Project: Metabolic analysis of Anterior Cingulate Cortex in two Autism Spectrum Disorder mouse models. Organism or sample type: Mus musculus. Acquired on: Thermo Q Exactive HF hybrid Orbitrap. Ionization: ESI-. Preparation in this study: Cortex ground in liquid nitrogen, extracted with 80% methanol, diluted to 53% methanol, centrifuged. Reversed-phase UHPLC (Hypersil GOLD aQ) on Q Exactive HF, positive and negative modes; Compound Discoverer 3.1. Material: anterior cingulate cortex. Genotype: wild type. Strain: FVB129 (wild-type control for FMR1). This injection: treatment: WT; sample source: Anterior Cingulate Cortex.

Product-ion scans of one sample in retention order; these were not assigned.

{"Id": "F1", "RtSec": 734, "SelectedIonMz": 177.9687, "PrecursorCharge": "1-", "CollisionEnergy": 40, "m_z": [58.3998, 59.0141, 61.6495, 72.0697, 91.0015, 113.7467], "rel_int": [5, 100, 6, 6, 6, 6]}

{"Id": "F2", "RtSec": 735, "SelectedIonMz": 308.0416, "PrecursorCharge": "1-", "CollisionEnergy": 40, "m_z": [80.9659, 90.8733, 131.8578, 142.9246, 176.0197, 177.0167, 290.0308], "rel_int": [46, 52, 51, 60, 86, 79, 100]}

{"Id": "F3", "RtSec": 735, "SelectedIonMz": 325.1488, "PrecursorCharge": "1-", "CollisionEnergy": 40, "m_z": [53.7438, 66.2645, 75.4683, 100.8324, 135.9549, 183.0122, 263.6777, 325.1484], "rel_int": [12, 13, 11, 13, 12, 50, 14, 100]}

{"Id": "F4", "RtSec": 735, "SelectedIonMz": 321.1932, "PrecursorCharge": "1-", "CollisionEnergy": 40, "m_z": [76.9702, 96.9600, 142.9256, 304.1843, 305.1597], "rel_int": [73, 27, 78, 100, 26]}

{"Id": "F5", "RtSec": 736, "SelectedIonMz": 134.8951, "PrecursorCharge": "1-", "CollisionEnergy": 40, "m_z": [99.9262, 134.8950], "rel_int": [6, 100]}

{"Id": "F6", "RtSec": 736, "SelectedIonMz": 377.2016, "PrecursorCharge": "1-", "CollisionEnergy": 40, "m_z": [73.0752, 79.9577, 245.2578, 377.1998], "rel_int": [14, 93, 15, 100]}

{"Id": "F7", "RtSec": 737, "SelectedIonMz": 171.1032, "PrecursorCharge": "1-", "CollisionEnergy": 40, "m_z": [127.1129, 171.1033], "rel_int": [5, 100]}

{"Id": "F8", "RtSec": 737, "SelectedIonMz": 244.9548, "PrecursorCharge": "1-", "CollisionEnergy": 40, "m_z": [139.0056, 141.9291, 141.9651, 142.8982, 142.9254, 142.9598, 143.9256, 170.9373, 172.9420, 214.9438, 244.9555], "rel_int": [1, 2, 1, 1, 100, 2, 6, 2, 2, 2, 52]}

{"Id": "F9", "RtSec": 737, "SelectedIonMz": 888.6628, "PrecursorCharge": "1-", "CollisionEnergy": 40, "m_z": [79.0227, 111.4321, 121.4630, 128.0345, 179.2769, 213.4990], "rel_int": [81, 84, 87, 91, 84, 100]}

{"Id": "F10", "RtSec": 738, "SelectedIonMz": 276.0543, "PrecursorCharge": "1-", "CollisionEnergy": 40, "m_z": [51.0470, 130.0177, 131.0140, 142.9255, 144.0334, 145.0300, 199.0669, 210.1911, 232.0470, 233.0431, 244.0276, 258.0446, 276.0551], "rel_int": [7, 78, 100, 12, 35, 31, 7, 7, 27, 10, 9, 16, 45]}

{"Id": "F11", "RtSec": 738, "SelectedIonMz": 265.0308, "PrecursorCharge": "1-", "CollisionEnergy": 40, "m_z": [131.0138, 133.0095, 141.1828, 142.9252, 149.1181, 220.9032, 221.0237, 228.0904, 230.1466, 247.0195, 265.0307], "rel_int": [28, 100, 6, 17, 9, 9, 20, 7, 6, 9, 35]}

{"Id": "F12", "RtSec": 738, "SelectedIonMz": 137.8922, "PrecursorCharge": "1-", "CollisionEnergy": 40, "m_z": [64.7146, 77.5597, 79.1466, 79.2053, 137.8920], "rel_int": [13, 12, 11, 12, 100]}
